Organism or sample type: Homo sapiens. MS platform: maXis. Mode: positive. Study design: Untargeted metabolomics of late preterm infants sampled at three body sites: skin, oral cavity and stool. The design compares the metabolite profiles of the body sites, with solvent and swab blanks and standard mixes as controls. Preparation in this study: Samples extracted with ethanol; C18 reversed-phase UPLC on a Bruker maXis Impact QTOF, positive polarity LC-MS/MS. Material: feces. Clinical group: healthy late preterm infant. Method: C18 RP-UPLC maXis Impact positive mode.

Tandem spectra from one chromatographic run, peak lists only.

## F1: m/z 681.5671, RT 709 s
Product m/z = 365.139 681.564 337.107 366.144 338.112 380.240 115.963 309.281 243.098
Relative = 1.000 0.740 0.613 0.232 0.104 0.034 0.030 0.029 0.027

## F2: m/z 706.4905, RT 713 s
Product m/z = 365.138 706.489 366.142 467.318 409.266 389.255 175.134 496.327 525.359 157.103
Relative = 1.000 0.883 0.242 0.102 0.096 0.071 0.068 0.068 0.065 0.053

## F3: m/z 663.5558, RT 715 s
Product m/z = 663.555 339.185 357.194 189.008 341.182 337.169 199.026 200.999 191.000 203.022
Relative = 1.000 0.170 0.100 0.067 0.058 0.051 0.032 0.030 0.029 0.029

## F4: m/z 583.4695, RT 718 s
Product m/z = 583.472 236.239 580.498 303.228 250.254 115.962 327.230 301.208 264.268 254.252
Relative = 1.000 0.109 0.054 0.038 0.037 0.034 0.034 0.024 0.023 0.022

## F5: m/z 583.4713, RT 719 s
Product m/z = 583.470 236.238 303.227 580.501 250.254 237.245 581.507 301.213 327.230 264.268
Relative = 1.000 0.130 0.067 0.055 0.050 0.039 0.036 0.031 0.027 0.023

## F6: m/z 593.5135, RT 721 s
Product m/z = 593.513 591.490 576.573 337.106
Relative = 1.000 0.022 0.019 0.010

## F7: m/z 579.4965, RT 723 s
Product m/z = 579.496 236.240 264.269 250.258 263.235 237.240 95.081 303.234 224.240 284.267
Relative = 1.000 0.035 0.014 0.012 0.011 0.010 0.009 0.008 0.008 0.008

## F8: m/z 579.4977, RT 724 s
Product m/z = 579.497 236.239 237.245 303.231 254.248 264.264 263.235
Relative = 1.000 0.041 0.016 0.014 0.014 0.013 0.007

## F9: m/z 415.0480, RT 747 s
Product m/z = 149.060 239.002 105.032 283.028 195.011 212.986 150.063 230.996 150.988 168.995
Relative = 1.000 0.245 0.240 0.198 0.104 0.098 0.094 0.068 0.053 0.052

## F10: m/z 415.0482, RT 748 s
Product m/z = 149.061 105.034 283.028 239.000 150.063 150.985 212.984 195.014 284.033 230.998
Relative = 1.000 0.365 0.189 0.163 0.125 0.124 0.098 0.072 0.063 0.060
